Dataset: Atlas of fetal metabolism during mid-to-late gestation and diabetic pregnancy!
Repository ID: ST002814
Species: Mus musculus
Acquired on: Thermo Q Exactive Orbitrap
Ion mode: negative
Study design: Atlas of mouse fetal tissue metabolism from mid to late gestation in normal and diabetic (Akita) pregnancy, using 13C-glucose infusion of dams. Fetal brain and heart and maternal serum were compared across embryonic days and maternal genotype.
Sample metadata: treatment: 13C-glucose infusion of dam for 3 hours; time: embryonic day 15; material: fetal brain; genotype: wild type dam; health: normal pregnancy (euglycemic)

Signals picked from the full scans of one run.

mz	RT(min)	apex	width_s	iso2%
148.0601	4.18	1.4e5	38	-
164.1258	4.18	1.1e5	25	-
164.0947	4.18	6.6e4	35	-
279.0674	4.18	6.5e4	22	-
410.1559	4.18	4.3e4	22	-
166.0295	4.18	3.7e4	69	-
181.1138	4.18	2.9e4	28	-
260.1286	4.18	2.4e4	79	-
90.0033	4.23	2.0e5	15	-
92.0207	4.23	1.9e5	32	-
92.0455	4.23	1.8e5	19	-
92.0379	4.23	8.3e4	32	-
93.0338	4.23	6.3e4	32	-
340.0822	4.23	3.3e4	15	-
253.0856	4.23	2.9e4	153	-
71.0124	4.28	1.8e5	44	-
404.1299	4.28	1.8e5	28	-
341.0786	4.28	1.2e5	25	-
182.9347	4.28	1.0e5	35	-
296.0992	4.28	1.0e5	50	-
192.0648	4.28	1.0e5	28	-
182.9880	4.28	9.6e4	25	-
269.9783	4.28	6.3e4	25	-
437.0664	4.28	6.2e4	22	-
93.0372	4.28	5.3e4	32	-
179.0548	4.28	5.1e4	25	-
94.0486	4.28	4.9e4	31	-
425.0121	4.28	4.4e4	35	-
298.9888	4.28	3.5e4	22	-
344.0886	4.28	3.2e4	19	-
191.0700	4.28	3.2e4	16	-
286.0673	4.28	3.2e4	35	-
198.0231	4.28	3.0e4	31	-
114.0228	4.28	3.0e4	19	-
413.1153	4.28	2.6e4	31	-
270.9748	4.33	2.2e5	25	-
224.0213	4.33	2.1e5	25	-
322.0912	4.33	1.4e5	16	-
130.0673	4.33	1.1e5	38	-
435.0883	4.33	9.9e4	35	-
244.0647	4.33	7.8e4	35	-
135.0117	4.33	7.3e4	35	-
324.0739	4.33	7.0e4	31	-
239.0392	4.33	6.7e4	28	-
197.0045	4.33	6.6e4	19	-
90.0223	4.33	6.4e4	19	-
333.0929	4.33	6.1e4	22	-
104.0420	4.33	5.6e4	95	-
201.0565	4.33	4.6e4	25	-
401.0811	4.33	4.6e4	13	-
366.9623	4.33	4.5e4	28	-
219.0125	4.33	4.4e4	35	-
434.0748	4.33	4.2e4	25	-
504.1376	4.33	3.9e4	19	-
172.9858	4.33	3.8e4	31	-
102.0368	4.33	3.3e4	332	-
168.0571	4.33	2.6e4	69	-
90.0175	4.38	2.4e5	16	-
279.0382	4.38	1.8e5	35	31
130.1015	4.38	1.6e5	13	-
92.0369	4.38	1.6e5	28	-
287.9890	4.38	1.3e5	25	-
233.0829	4.38	1.1e5	28	-
136.0269	4.38	1.0e5	35	-
115.0190	4.38	9.8e4	32	-
300.1094	4.38	9.8e4	22	-
115.0021	4.38	8.4e4	22	-
413.1667	4.38	8.0e4	35	-
135.0710	4.38	6.8e4	28	-
317.0882	4.38	6.5e4	19	-
315.0325	4.38	6.4e4	16	-
192.9970	4.38	5.7e4	31	-
481.1926	4.38	5.4e4	35	-
390.1144	4.38	5.3e4	25	-
188.0600	4.38	5.3e4	19	-
133.0299	4.38	4.5e4	32	-
227.0314	4.38	4.5e4	16	-
211.0075	4.38	4.3e4	31	-
336.8977	4.38	4.3e4	133	-
236.0930	4.38	4.0e4	22	-
174.0395	4.38	3.8e4	44	-
242.1025	4.38	3.8e4	72	-
111.0318	4.38	3.3e4	25	-
258.0783	4.38	3.3e4	22	-
152.0340	4.38	3.0e4	289	-
88.0108	4.38	2.7e4	28	-
235.0813	4.38	2.5e4	35	-
190.0229	4.38	2.4e4	19	-
374.1557	4.44	2.2e5	22	-
291.9954	4.44	1.4e5	25	-
223.0384	4.44	1.4e5	25	-
182.9911	4.44	1.1e5	41	-
210.0430	4.44	9.4e4	25	-
130.0649	4.44	7.6e4	13	-
149.0545	4.44	6.5e4	25	-
288.1070	4.44	6.1e4	22	-
496.1660	4.44	5.3e4	16	-
271.0691	4.44	5.1e4	22	-
387.0761	4.44	5.0e4	16	-
182.9295	4.44	4.4e4	104	-
278.0698	4.44	4.1e4	38	-
164.0340	4.44	4.1e4	41	-
172.0602	4.44	3.7e4	38	-
308.9957	4.44	3.7e4	22	-
290.9991	4.44	3.7e4	16	-
381.1155	4.44	3.4e4	13	-
130.0898	4.49	1.0e5	38	-
451.1456	4.49	9.8e4	19	-
229.0924	4.49	8.4e4	28	-
134.9877	4.49	7.4e4	22	-
304.0517	4.49	7.1e4	19	-
291.0886	4.49	6.5e4	19	-
273.9849	4.49	6.4e4	25	-
130.0924	4.49	6.3e4	32	-
145.0128	4.49	5.3e4	38	-
174.0759	4.49	5.0e4	38	-
339.0493	4.49	4.9e4	13	-
181.0164	4.49	4.9e4	19	-
99.0070	4.49	4.4e4	25	-
205.1588	4.49	2.1e4	91	-
343.1149	4.54	1.4e5	19	-
152.0210	4.54	8.4e4	25	-
182.9558	4.54	8.0e4	139	-
305.1360	4.54	7.6e4	35	-
217.0340	4.54	6.4e4	28	-
461.1513	4.54	6.4e4	16	-
338.1461	4.54	5.5e4	22	-
276.0175	4.54	4.3e4	22	-
278.1251	4.54	4.2e4	22	-
360.1280	4.54	4.2e4	19	-
135.0355	4.54	3.9e4	25	-
365.0968	4.54	3.6e4	16	-
217.0515	4.54	3.3e4	16	-
230.1137	4.54	2.6e4	25	-
226.0741	4.54	2.5e4	25	-
260.1284	4.54	2.4e4	28	-
342.0127	4.54	2.4e4	19	-
78.9940	4.54	2.3e4	19	-
549.2333	4.54	2.2e4	13	-
182.9459	4.54	1.9e4	25	-
372.1040	4.60	1.5e5	16	-
130.0406	4.60	1.3e5	13	-
169.0163	4.60	8.4e4	25	-
79.9555	4.60	7.9e4	44	-
325.9666	4.60	7.2e4	19	-
131.0830	4.60	6.9e4	38	-
270.1012	4.60	6.6e4	32	-
153.0005	4.60	5.5e4	19	-
144.0442	4.60	5.1e4	22	-
266.1251	4.60	4.1e4	25	-
158.0809	4.60	3.7e4	57	-
288.0401	4.60	3.2e4	16	-
197.0208	4.60	3.1e4	28	-
324.1655	4.60	3.0e4	22	-
142.0858	4.60	2.8e4	41	-
241.1073	4.60	2.8e4	31	-
130.0777	4.60	2.6e4	25	-
260.0953	4.60	2.5e4	22	-
243.0866	4.60	2.3e4	41	-
152.9976	4.60	1.9e4	16	-
151.9812	4.65	9.4e4	19	-
370.0914	4.65	5.4e4	22	-
152.0511	4.65	5.0e4	25	-
130.0942	4.65	4.8e4	32	-
130.0739	4.65	3.9e4	22	-
173.9829	4.65	3.3e4	25	-
373.1619	4.65	3.2e4	32	-
173.0919	4.65	2.5e4	28	-
286.0549	4.65	2.5e4	16	-
182.9793	4.65	2.3e4	22	-
386.1809	4.65	1.8e4	47	-
202.1074	4.70	2.2e5	38	-
264.1083	4.70	1.9e5	31	21
158.1172	4.70	1.8e5	35	27
130.1262	4.70	1.6e5	35	-
89.0350	4.70	1.5e5	13	-
264.0732	4.70	1.5e5	22	-
322.1134	4.70	9.3e4	31	-
182.9877	4.70	9.1e4	19	-
301.9997	4.70	7.9e4	38	-
196.0716	4.70	7.1e4	31	-
130.1044	4.70	6.9e4	25	-
130.1061	4.70	6.7e4	28	-
348.0902	4.70	4.7e4	35	-
131.0440	4.70	4.4e4	31	-
130.0765	4.70	3.6e4	35	-
130.0131	4.70	3.1e4	25	-
136.0060	4.70	2.8e4	28	-
308.0725	4.70	2.7e4	32	-
166.0604	4.70	2.5e4	35	-
137.0262	4.70	2.3e4	144	-
160.9480	4.70	1.8e4	34	-
280.0779	4.75	2.0e5	16	14
130.0808	4.75	1.4e5	35	-
130.0819	4.75	1.2e5	28	-
179.0654	4.75	1.0e5	31	-
235.9527	4.75	8.3e4	35	-
146.9647	4.75	7.8e4	13	-
283.0880	4.75	7.5e4	19	-
204.1142	4.75	4.7e4	28	-
184.0968	4.75	3.4e4	31	-
273.0756	4.75	3.3e4	25	-
300.1194	4.75	2.8e4	19	-
220.0075	4.75	2.7e4	16	-
142.9947	4.75	2.0e4	16	-
182.0482	4.75	2.0e4	16	-
236.0040	4.80	1.3e5	34	-
144.9741	4.80	6.6e4	57	-
182.9739	4.80	3.1e4	147	-
134.0809	4.80	3.1e4	28	-
274.0916	4.80	3.0e4	13	-
185.0806	4.80	2.1e4	47	-
122.0315	4.80	2.1e4	119	-
444.1976	4.80	2.0e4	25	-
252.1095	4.80	2.0e4	16	-
284.0816	4.86	1.4e5	16	-
157.0153	4.86	7.6e4	25	-
280.0853	4.86	5.8e4	28	-
118.0496	4.86	4.9e4	69	-
342.1221	4.86	4.2e4	16	-
296.0727	4.86	4.2e4	19	-
201.1121	4.86	3.7e4	35	-
283.1326	4.86	3.7e4	25	-
148.0203	4.86	3.2e4	19	-
158.0185	4.86	2.9e4	22	-
128.0727	4.86	2.8e4	25	-
150.0159	4.86	2.5e4	22	-
233.0771	4.86	2.4e4	22	-
148.0478	4.86	2.3e4	13	-
359.1307	4.86	2.1e4	13	-
185.0919	4.86	2.0e4	19	-
143.0448	4.86	1.5e4	16	-
156.0118	4.91	1.7e5	25	-
188.0351	4.91	7.8e4	25	-
244.0309	4.91	7.7e4	19	-
253.0494	4.91	7.4e4	28	-
392.1123	4.91	7.3e4	16	-
250.0673	4.91	6.0e4	19	-
162.0760	4.91	5.7e4	22	-
148.0621	4.91	5.0e4	25	-
265.1223	4.91	3.6e4	16	-
232.0251	4.91	3.1e4	19	-
224.0820	4.91	2.3e4	141	-
113.0253	4.91	2.2e4	19	-
199.0964	4.91	2.1e4	68	-
127.9965	4.91	2.1e4	19	-
131.0084	4.91	1.9e4	16	-
77.0131	4.91	1.5e4	47	-
145.9977	4.96	5.9e4	16	-
100.0390	4.96	5.2e4	28	-
384.1515	4.96	4.9e4	25	-
189.0870	4.96	4.7e4	25	-
319.0761	4.96	4.3e4	13	-
390.1147	4.96	4.1e4	19	-
139.0134	4.96	4.0e4	25	-
149.0419	4.96	3.7e4	13	-
127.0499	4.96	3.6e4	19	-
339.1214	4.96	3.3e4	28	-
297.0940	4.96	3.0e4	13	-
390.1328	4.96	2.7e4	22	-
478.1599	4.96	2.4e4	25	-
388.1351	4.96	2.2e4	19	-
153.0292	4.96	2.1e4	13	-
330.0683	4.96	2.0e4	25	-
241.2165	4.96	1.7e4	78	-
129.9989	4.96	1.5e4	16	-
195.0433	5.02	2.3e5	22	-
116.0339	5.02	2.0e5	54	-
322.0080	5.02	1.5e5	22	-
148.0903	5.02	7.3e4	25	-
283.0677	5.02	6.2e4	22	-
147.9958	5.02	5.4e4	16	-
317.0997	5.02	4.4e4	25	-
406.1972	5.02	3.9e4	16	-
104.0339	5.02	3.9e4	22	-
148.0226	5.02	3.2e4	25	-
182.0116	5.02	3.2e4	25	-
82.0284	5.02	2.9e4	22	-
209.0405	5.02	2.8e4	19	-
215.0916	5.02	2.7e4	50	-
168.0267	5.02	2.5e4	19	-
289.0549	5.02	2.2e4	22	-
147.0416	5.02	2.1e4	13	-
249.1085	5.02	2.1e4	16	-
244.1183	5.02	2.1e4	32	-
246.1087	5.02	2.0e4	25	-
339.0856	5.02	1.8e4	19	-
268.0697	5.02	1.6e4	19	-
95.0236	5.02	1.6e4	13	-
361.0368	5.02	1.5e4	13	-
137.9852	5.02	1.4e4	28	-
149.0397	5.02	1.4e4	19	-
192.0323	5.07	1.5e5	50	-
74.0233	5.07	1.2e5	22	-
320.0102	5.07	1.1e5	19	-
98.0233	5.07	7.3e4	44	-
377.0470	5.07	7.2e4	16	-
198.0536	5.07	6.3e4	22	-
524.2495	5.07	5.4e4	16	-
134.0268	5.07	4.1e4	19	-
203.0062	5.07	4.0e4	25	-
209.0229	5.07	4.0e4	19	-
374.1147	5.07	3.9e4	13	-
265.0565	5.07	3.6e4	19	-
293.0984	5.07	3.6e4	16	-
317.9946	5.07	3.4e4	16	-
142.0648	5.07	2.7e4	22	-
342.1427	5.07	2.6e4	13	-
145.0605	5.07	2.4e4	44	-
266.0623	5.07	2.3e4	16	-
418.1821	5.07	2.2e4	59	-
185.0557	5.07	2.1e4	28	-
184.9533	5.07	2.0e4	25	-
173.0807	5.07	1.7e4	31	-
173.9564	5.07	1.4e4	19	-
270.0829	5.07	1.3e4	19	-
414.1695	5.12	2.1e5	19	-
429.1529	5.12	1.2e5	19	-
176.0011	5.12	8.0e4	22	-
182.9547	5.12	8.0e4	59	-
320.0615	5.12	7.8e4	16	-
407.1715	5.12	7.1e4	16	-
116.0491	5.12	5.2e4	22	-
154.0496	5.12	5.1e4	31	-
340.0695	5.12	5.1e4	12	-
146.0635	5.12	4.7e4	22	-
283.0776	5.12	3.7e4	12	-
253.0307	5.12	3.4e4	35	-
241.0376	5.12	3.3e4	22	-
216.0982	5.12	3.2e4	28	-
182.0559	5.12	3.0e4	25	-
337.0877	5.12	3.0e4	19	-
204.0790	5.12	2.9e4	19	-
322.0592	5.12	2.7e4	19	-
171.0400	5.12	2.5e4	19	-
340.1299	5.12	2.5e4	12	-
253.2165	5.12	1.9e4	87	-
137.0230	5.12	1.5e4	19	-
136.0390	5.17	2.0e5	28	-
338.0722	5.17	1.9e5	16	-
183.0289	5.17	1.0e5	63	-
298.9557	5.17	9.9e4	15	-
206.0764	5.17	9.4e4	22	-
130.0496	5.17	6.5e4	31	-
126.9036	5.17	5.5e4	22	-
203.1586	5.17	5.2e4	19	-
224.0592	5.17	4.2e4	25	-
336.0566	5.17	4.2e4	12	-
203.0489	5.17	4.1e4	28	-
125.0271	5.17	3.7e4	19	-
203.0914	5.17	3.6e4	19	-
124.9748	5.17	2.9e4	22	-
95.0036	5.17	2.8e4	84	-
230.1027	5.17	2.3e4	31	-
125.9895	5.17	2.3e4	12	-
85.0029	5.17	1.9e4	47	-
210.0796	5.17	1.9e4	84	-
297.1522	5.17	1.6e4	25	-
425.1086	5.22	1.8e5	19	-
380.9879	5.22	1.2e5	37	-
344.0741	5.22	1.1e5	15	-
80.9728	5.22	1.1e5	12	-
346.0900	5.22	9.6e4	15	-
155.0448	5.22	8.7e4	34	-
467.1171	5.22	8.4e4	15	-
387.1166	5.22	6.0e4	12	-
417.1269	5.22	4.3e4	12	-
316.1160	5.22	4.2e4	15	-
329.0650	5.22	3.8e4	12	-
203.1117	5.22	3.8e4	56	-
404.1663	5.22	3.8e4	40	-
346.0801	5.22	3.7e4	15	-
299.0071	5.22	3.1e4	19	-
315.0382	5.22	3.0e4	12	-
447.0903	5.22	2.4e4	22	-
185.0208	5.22	2.3e4	15	-
381.0666	5.22	1.9e4	22	-
389.0839	5.28	2.4e5	19	-
317.0175	5.28	2.1e5	28	-
403.1112	5.28	1.8e5	19	-
259.1294	5.28	9.9e4	31	-
182.9714	5.28	8.6e4	353	-
182.9383	5.28	7.1e4	28	-
99.0073	5.28	6.9e4	34	-
347.0174	5.28	5.2e4	22	-
437.1684	5.28	3.2e4	28	-
167.0338	5.28	3.2e4	22	-
125.0050	5.28	3.1e4	22	-
180.0324	5.28	2.6e4	25	-
355.0900	5.28	2.6e4	12	-
124.9526	5.28	2.4e4	15	-
450.0828	5.28	2.3e4	12	-
182.9463	5.28	2.3e4	37	-
350.1083	5.28	2.2e4	16	-
121.0492	5.28	2.2e4	19	-
536.1271	5.28	2.1e4	12	-
264.0872	5.28	2.0e4	22	-
182.9763	5.28	1.9e4	40	-
182.9801	5.28	1.8e4	22	-
516.1600	5.28	1.7e4	16	-
